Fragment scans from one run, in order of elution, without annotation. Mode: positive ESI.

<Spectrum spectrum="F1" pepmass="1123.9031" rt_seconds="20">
<mz_values>649.3445 650.3493 693.4188 948.4679 949.4673 1116.2982 1116.4375 1116.5808 1116.7256 1116.8671 1118.8716 1119.0140 1119.1556 1119.2990 1121.2998 1121.4415 1121.5814 1121.7267</mz_values>
<intensity_values>45 19 27 27 19 28 100 97 43 18 61 65 43 24 53 58 36 20</intensity_values>
</Spectrum>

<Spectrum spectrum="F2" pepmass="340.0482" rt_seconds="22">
<mz_values>71.0394 88.0628 133.0622 176.0718 177.0419 179.0409 181.0349 182.0784 221.0146 248.1138 280.0883 285.0425 287.0429 294.1368 296.1633 322.1320 323.0651 323.1465</mz_values>
<intensity_values>14 17 23 16 32 100 79 13 17 20 29 14 24 13 17 14 17 47</intensity_values>
</Spectrum>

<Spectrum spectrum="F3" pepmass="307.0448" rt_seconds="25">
<mz_values>109.9145 136.9361 178.0585 190.9581 191.9448 204.1398 208.0108 208.9711 209.0156 209.0589 224.9833 307.0442</mz_values>
<intensity_values>4 4 6 5 6 5 11 84 38 4 11 100</intensity_values>
</Spectrum>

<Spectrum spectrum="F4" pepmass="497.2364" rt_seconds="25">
<mz_values>136.9392 218.9422 234.9163 300.9444 316.9199 332.8925 398.9215 398.9867 414.8926 497.2331</mz_values>
<intensity_values>92 60 43 27 97 18 35 16 7 100</intensity_values>
</Spectrum>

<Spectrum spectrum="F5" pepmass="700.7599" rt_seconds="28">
<mz_values>112.8944 136.9400 210.8701 234.9155 251.0239 306.9457 308.8504 332.8927 404.9210 406.8259 406.9590 504.8015 602.7790 602.8788 602.9210 640.8287 700.7609</mz_values>
<intensity_values>8 8 8 24 6 4 64 31 5 16 7 74 100 6 6 5 47</intensity_values>
</Spectrum>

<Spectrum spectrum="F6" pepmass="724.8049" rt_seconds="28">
<mz_values>136.9384 234.9162 251.0308 332.8927 430.8718 431.0086 528.8481 626.8260 724.8010</mz_values>
<intensity_values>14 56 6 95 29 4 92 100 66</intensity_values>
</Spectrum>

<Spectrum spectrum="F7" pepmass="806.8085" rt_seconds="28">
<mz_values>136.9382 218.9416 234.9154 316.9203 332.8947 414.8930 430.8739 512.8770 512.9103 528.8495 610.8515 626.8219 648.7051 708.8251 746.7382 746.9633 776.7958 806.8096</mz_values>
<intensity_values>7 5 34 25 56 24 15 54 4 32 81 41 4 28 5 5 4 100</intensity_values>
</Spectrum>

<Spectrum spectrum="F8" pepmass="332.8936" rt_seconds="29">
<mz_values>136.9392 234.9163 332.8929</mz_values>
<intensity_values>100 75 30</intensity_values>
</Spectrum>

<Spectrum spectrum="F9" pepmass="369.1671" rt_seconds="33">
<mz_values>105.0720 112.8943 121.1072 170.0006 180.0534 222.9820 235.0540 239.0878 241.1608 253.0816 271.1233 287.1436 295.1293 309.0907 351.1673 351.2096 352.2625 369.1649</mz_values>
<intensity_values>4 3 1 2 2 1 2 2 2 4 1 3 3 3 2 2 2 100</intensity_values>
</Spectrum>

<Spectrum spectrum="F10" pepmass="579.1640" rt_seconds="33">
<mz_values>481.1883 579.1703</mz_values>
<intensity_values>100 15</intensity_values>
</Spectrum>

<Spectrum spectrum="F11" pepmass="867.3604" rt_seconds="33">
<mz_values>425.1366 453.1679 481.1889 867.3647</mz_values>
<intensity_values>41 12 100 27</intensity_values>
</Spectrum>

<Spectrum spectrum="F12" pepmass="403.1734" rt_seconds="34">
<mz_values>59.0637 119.0488 129.0517 137.0617 147.0614 147.1101 223.0268 249.1116 265.1068 267.1168 283.1156 305.1508 321.1340 385.1554 385.1791 386.2676 387.1824</mz_values>
<intensity_values>5 86 7 6 6 5 11 6 35 14 100 9 8 19 5 4 20</intensity_values>
</Spectrum>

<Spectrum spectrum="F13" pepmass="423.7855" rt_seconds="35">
<mz_values>88.1097</mz_values>
<intensity_values>100</intensity_values>
</Spectrum>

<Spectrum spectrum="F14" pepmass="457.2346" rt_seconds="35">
<mz_values>71.0624 88.1117 114.8979 135.1149 277.0937 281.2453 299.2396 327.1208 382.9999 383.0187 395.1840 397.2151 439.2974 440.2132 440.2740 457.2347</mz_values>
<intensity_values>22 1 1 1 2 2 4 7 2 3 1 3 4 7 2 100</intensity_values>
</Spectrum>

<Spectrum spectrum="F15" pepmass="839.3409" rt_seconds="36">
<mz_values>425.1357 453.1671 839.3428</mz_values>
<intensity_values>31 100 19</intensity_values>
</Spectrum>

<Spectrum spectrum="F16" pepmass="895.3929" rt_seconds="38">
<mz_values>453.1679 481.1881 895.3987</mz_values>
<intensity_values>100 84 54</intensity_values>
</Spectrum>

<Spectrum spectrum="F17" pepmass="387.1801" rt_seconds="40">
<mz_values>105.0703 119.0499 121.0644 267.1226 331.1299 369.1694 387.1825</mz_values>
<intensity_values>71 4 14 7 8 3 100</intensity_values>
</Spectrum>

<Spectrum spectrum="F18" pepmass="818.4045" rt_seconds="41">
<mz_values>119.0855 135.0795 387.1805 404.2079 415.2105 432.2377 453.1626 547.4743 575.4907 818.4106</mz_values>
<intensity_values>9 4 25 15 100 60 4 29 5 40</intensity_values>
</Spectrum>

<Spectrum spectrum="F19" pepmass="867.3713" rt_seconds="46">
<mz_values>453.1665 867.3694</mz_values>
<intensity_values>100 28</intensity_values>
</Spectrum>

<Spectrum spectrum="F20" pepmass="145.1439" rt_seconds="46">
<mz_values>57.0471 72.0828 74.0726 97.0772 114.1031 128.1182 145.1443</mz_values>
<intensity_values>12 67 23 3 8 23 100</intensity_values>
</Spectrum>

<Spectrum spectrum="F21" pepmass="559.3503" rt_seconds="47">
<mz_values>145.1442 479.2675 524.3469 559.3420</mz_values>
<intensity_values>100 8 8 45</intensity_values>
</Spectrum>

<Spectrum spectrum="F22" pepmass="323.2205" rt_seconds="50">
<mz_values>123.0789 127.0723 147.1145 177.0846 193.1172 194.0358 207.1341 215.0601 240.0823 245.2086 249.1896 251.1295 263.1311 287.2370 291.1907 291.2174 305.2004 305.2867</mz_values>
<intensity_values>9 9 8 9 10 18 7 12 10 10 10 10 100 8 68 8 9 9</intensity_values>
</Spectrum>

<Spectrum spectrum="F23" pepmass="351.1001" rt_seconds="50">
<mz_values>107.0831 115.0591 123.0898 127.0914 133.0924 151.1042 269.1424 269.1539 273.1549 310.2270 333.3029 333.3237 334.1987 351.1025</mz_values>
<intensity_values>1 1 1 1 1 1 1 1 2 1 1 12 5 100</intensity_values>
</Spectrum>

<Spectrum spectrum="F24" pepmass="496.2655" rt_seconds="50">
<mz_values>306.2806 311.2572 324.2541 355.2873 391.2314 478.2506 496.2620</mz_values>
<intensity_values>6 100 5 5 5 5 77</intensity_values>
</Spectrum>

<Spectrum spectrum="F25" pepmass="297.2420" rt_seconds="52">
<mz_values>67.0571 109.1033 121.1023 148.0813 149.0219 150.0256 169.1580 183.1356 205.0853 206.0893 233.2221 251.2346 261.2174 279.1537 279.2282 280.1642 280.1790 297.2384</mz_values>
<intensity_values>6 5 8 4 94 100 7 35 11 38 6 16 6 4 69 41 8 76</intensity_values>
</Spectrum>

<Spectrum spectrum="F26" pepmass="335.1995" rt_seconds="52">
<mz_values>59.0634 98.9768 149.0198 181.1059 233.1517 242.2458 251.1574 254.1985 256.9638 275.1207 275.1348 275.1997 277.2112 300.1574 317.2379 318.2464 318.2625 335.1972</mz_values>
<intensity_values>28 5 6 4 2 3 4 2 4 2 7 4 2 4 3 5 11 100</intensity_values>
</Spectrum>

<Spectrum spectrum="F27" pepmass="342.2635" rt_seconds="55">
<mz_values>240.9871 301.1410 307.2237 325.2352 342.2622</mz_values>
<intensity_values>6 100 5 10 20</intensity_values>
</Spectrum>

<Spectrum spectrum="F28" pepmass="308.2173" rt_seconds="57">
<mz_values>72.0846 81.0701 127.1296 135.0945 144.0069 151.0973 153.1340 179.0455 185.1249 198.1136 222.1337 234.1382 239.1583 272.1986 290.2048 290.2493 291.2493 308.2199</mz_values>
<intensity_values>3 2 3 3 3 3 3 6 8 8 3 7 9 8 6 3 12 100</intensity_values>
</Spectrum>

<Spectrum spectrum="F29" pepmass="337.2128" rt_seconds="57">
<mz_values>59.0622 221.1119 279.0895 337.2119</mz_values>
<intensity_values>64 3 6 100</intensity_values>
</Spectrum>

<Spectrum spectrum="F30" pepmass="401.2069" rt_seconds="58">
<mz_values>59.0621 88.1121 239.1315 240.1332 240.1438 281.2087 299.1549 319.1179 341.1293 341.1964 401.2105</mz_values>
<intensity_values>59 6 5 2 3 3 4 4 3 10 100</intensity_values>
</Spectrum>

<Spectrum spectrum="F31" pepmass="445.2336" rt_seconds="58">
<mz_values>59.0632 102.1306 103.1194 245.1468 269.1598 307.2362 333.1018 349.1257 385.2226 401.1694 428.2550 445.2386</mz_values>
<intensity_values>12 1 5 3 2 1 1 3 2 6 4 100</intensity_values>
</Spectrum>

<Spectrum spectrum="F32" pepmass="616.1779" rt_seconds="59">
<mz_values>230.2420 311.2578 313.2690 339.2878 498.1494 532.2979 539.2859 556.2649 557.1694 562.2928 581.3087 598.3286 599.1667 599.2982 599.3235 599.4495 614.2050 616.1765</mz_values>
<intensity_values>2 1 2 10 1 1 1 1 11 1 2 2 1 1 2 1 1 100</intensity_values>
</Spectrum>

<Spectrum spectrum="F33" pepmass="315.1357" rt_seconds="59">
<mz_values>59.0627 65.0419 91.0585 92.0548 95.0832 109.1021 149.0262 149.0655 151.0315 194.9652 197.0941 242.1871 262.2236 280.2013 280.2347 298.2057 298.2478 315.1325</mz_values>
<intensity_values>4 2 7 4 3 3 6 6 7 4 3 8 3 5 21 2 14 100</intensity_values>
</Spectrum>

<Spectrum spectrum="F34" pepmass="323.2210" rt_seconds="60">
<mz_values>79.0566 104.9889 123.0576 136.0747 193.1197 194.0294 207.1432 235.1703 263.1443 263.2148 265.1503 273.1934 279.0750 291.1919 291.2055 291.2233 305.2410 305.2560</mz_values>
<intensity_values>17 29 16 17 53 20 34 59 15 93 8 32 48 100 16 28 98 17</intensity_values>
</Spectrum>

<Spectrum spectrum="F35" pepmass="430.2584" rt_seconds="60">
<mz_values>88.0777 88.1121 230.2557 250.1737 310.2150 315.2276 333.2827 333.3026 350.3314 370.2691 372.3361 413.2461 430.2557</mz_values>
<intensity_values>4 100 6 13 6 7 4 19 10 4 12 11 100</intensity_values>
</Spectrum>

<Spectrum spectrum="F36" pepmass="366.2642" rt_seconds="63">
<mz_values>88.1127 265.1467 306.1717 325.1669 366.2634</mz_values>
<intensity_values>98 100 5 11 38</intensity_values>
</Spectrum>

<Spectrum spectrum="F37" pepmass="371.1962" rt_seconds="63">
<mz_values>59.0623 129.0565 251.1702 268.2637 311.1879 353.2747 354.2997 371.1985</mz_values>
<intensity_values>63 4 13 100 4 5 12 87</intensity_values>
</Spectrum>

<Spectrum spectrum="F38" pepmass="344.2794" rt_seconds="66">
<mz_values>98.9849 121.1004 161.1292 174.9935 215.0271 227.1668 251.0058 259.2071 277.2179 291.2326 295.2225 303.1538 309.2450 327.0086 327.0783 327.1189 327.2317 344.2814</mz_values>
<intensity_values>8 5 5 5 5 5 7 5 22 19 12 7 22 20 100 5 5 24</intensity_values>
</Spectrum>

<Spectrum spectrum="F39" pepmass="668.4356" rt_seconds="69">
<mz_values>184.0725 476.3175 494.3220 668.4336</mz_values>
<intensity_values>25 5 100 77</intensity_values>
</Spectrum>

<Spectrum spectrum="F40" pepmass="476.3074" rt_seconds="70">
<mz_values>313.2650 335.2563 377.3163 433.2084 458.2723 476.3142</mz_values>
<intensity_values>7 100 6 4 13 21</intensity_values>
</Spectrum>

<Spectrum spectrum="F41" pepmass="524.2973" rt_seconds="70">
<mz_values>339.2878 506.2860 524.2996</mz_values>
<intensity_values>100 6 52</intensity_values>
</Spectrum>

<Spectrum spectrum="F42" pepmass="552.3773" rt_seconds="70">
<mz_values>184.0722 274.2733 494.3236 552.3729</mz_values>
<intensity_values>30 20 100 17</intensity_values>
</Spectrum>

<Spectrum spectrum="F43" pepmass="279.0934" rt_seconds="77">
<mz_values>121.0286 149.0234 205.0859</mz_values>
<intensity_values>5 100 13</intensity_values>
</Spectrum>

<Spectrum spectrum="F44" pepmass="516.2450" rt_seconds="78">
<mz_values>104.1070 146.9816 179.9802 311.2578 455.1830 457.2314 473.2021 516.2473</mz_values>
<intensity_values>8 7 4 10 31 100 9 41</intensity_values>
</Spectrum>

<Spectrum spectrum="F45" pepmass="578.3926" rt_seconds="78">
<mz_values>184.0732 520.3403 578.3900</mz_values>
<intensity_values>29 100 20</intensity_values>
</Spectrum>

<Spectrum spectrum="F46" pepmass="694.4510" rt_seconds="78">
<mz_values>184.0715 502.3250 520.3375 579.5344 694.4480</mz_values>
<intensity_values>31 7 100 9 89</intensity_values>
</Spectrum>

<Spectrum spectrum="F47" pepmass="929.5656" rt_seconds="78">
<mz_values>311.2573 337.2726 434.2646 452.2780 478.2924 929.5592</mz_values>
<intensity_values>8 25 3 24 34 100</intensity_values>
</Spectrum>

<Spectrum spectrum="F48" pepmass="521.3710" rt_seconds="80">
<mz_values>184.0733 185.0761 503.3290</mz_values>
<intensity_values>100 29 16</intensity_values>
</Spectrum>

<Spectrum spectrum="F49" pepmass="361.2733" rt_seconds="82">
<mz_values>59.0630 105.0349 106.0358 163.0739 164.0773 231.0083 240.9849 258.9895 279.1630 301.0314 301.1401 301.1978 302.1343 312.2311 326.2151 326.2883 344.1494 361.2686</mz_values>
<intensity_values>19 20 9 48 36 9 100 17 10 14 55 12 13 8 11 9 26 93</intensity_values>
</Spectrum>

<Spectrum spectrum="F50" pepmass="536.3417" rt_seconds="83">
<mz_values>59.0619 174.1262 184.0734 279.1557 281.0522 326.9598 337.2716 436.7704 439.2057 476.1613 476.2538 478.2822 478.3064 478.3308 500.2621 501.3700 503.1034 536.3463</mz_values>
<intensity_values>4 8 2 3 10 4 21 2 1 4 4 13 14 2 3 1 2 100</intensity_values>
</Spectrum>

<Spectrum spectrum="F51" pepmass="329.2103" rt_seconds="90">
<mz_values>98.9851 115.0523 157.0636 171.0779 174.9942 176.9925 187.1118 199.1076 213.1267 226.2532 227.1428 251.0122 252.9944 268.2656 269.1877 269.2010 312.3272 329.2118</mz_values>
<intensity_values>16 5 6 4 5 5 100 6 18 5 15 5 11 32 27 6 6 81</intensity_values>
</Spectrum>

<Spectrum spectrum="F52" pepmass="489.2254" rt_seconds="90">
<mz_values>105.0685 119.0473 121.0649 201.0269 249.1121 293.1156 369.1743 392.3298 392.3494 409.3570 409.3799 429.1840 429.2366 471.3653 472.2559 472.2732 472.3157 489.2244</mz_values>
<intensity_values>23 7 11 3 11 5 14 10 6 8 6 3 3 7 5 13 8 100</intensity_values>
</Spectrum>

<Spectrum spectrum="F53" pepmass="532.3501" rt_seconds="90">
<mz_values>133.0831 239.1468 435.3658 452.3925 472.2407 473.2041 515.2985 515.3211 532.3532</mz_values>
<intensity_values>5 7 100 91 5 8 5 5 65</intensity_values>
</Spectrum>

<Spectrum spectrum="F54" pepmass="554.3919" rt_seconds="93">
<mz_values>184.0734 300.2020 496.3416 554.3984</mz_values>
<intensity_values>37 6 100 37</intensity_values>
</Spectrum>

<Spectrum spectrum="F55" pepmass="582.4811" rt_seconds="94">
<mz_values>196.1335 214.1435 275.1967 293.1773 294.1844 308.2941 369.3473 369.3664 444.3397 462.2143 522.3882 522.4249 547.4684 582.4856</mz_values>
<intensity_values>3 16 9 2 3 25 6 2 1 1 5 1 1 100</intensity_values>
</Spectrum>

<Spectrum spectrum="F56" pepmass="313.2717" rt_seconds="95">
<mz_values>59.0634 91.0538 149.0210 205.0829 205.0959 239.0693 243.1246 243.1400 253.1964 277.2007 295.1705 295.1902 296.2130 313.2718</mz_values>
<intensity_values>7 86 100 28 8 6 7 6 9 10 10 9 5 38</intensity_values>
</Spectrum>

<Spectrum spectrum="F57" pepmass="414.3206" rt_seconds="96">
<mz_values>121.0639 165.0892 271.1532 293.1784 294.1815 354.2046 397.2948 414.3211</mz_values>
<intensity_values>6 5 34 36 100 26 48 39</intensity_values>
</Spectrum>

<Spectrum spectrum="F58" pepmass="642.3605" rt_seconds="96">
<mz_values>152.0727 188.0912 220.0329 304.0820 339.2902 501.2315 540.2895 540.3206 544.3330 558.3162 560.3138 584.3740 588.3381 606.3362 606.3801 624.3374 624.3675 642.3628</mz_values>
<intensity_values>3 3 3 3 21 3 4 5 9 21 23 3 4 9 3 6 6 100</intensity_values>
</Spectrum>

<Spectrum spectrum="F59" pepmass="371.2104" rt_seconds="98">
<mz_values>59.0617 121.0640 129.0536 165.0893 227.1288 228.1347 293.1781 339.1969 340.1932 341.2043 353.1974 353.2287 353.3233 354.2653 354.3260 354.3667 355.2177 356.2205</mz_values>
<intensity_values>30 8 8 7 21 32 100 6 5 9 12 5 5 8 5 6 67 39</intensity_values>
</Spectrum>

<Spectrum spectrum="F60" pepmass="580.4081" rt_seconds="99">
<mz_values>184.0729 504.3417 522.3543 580.4067</mz_values>
<intensity_values>34 4 100 18</intensity_values>
</Spectrum>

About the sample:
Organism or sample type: Aedes albopictus
Method: QTOF positive mode
Material: eggs
Time: 11 days post-oviposition
Treatment: short day photoperiod (8h light:16h dark), diapause
Project: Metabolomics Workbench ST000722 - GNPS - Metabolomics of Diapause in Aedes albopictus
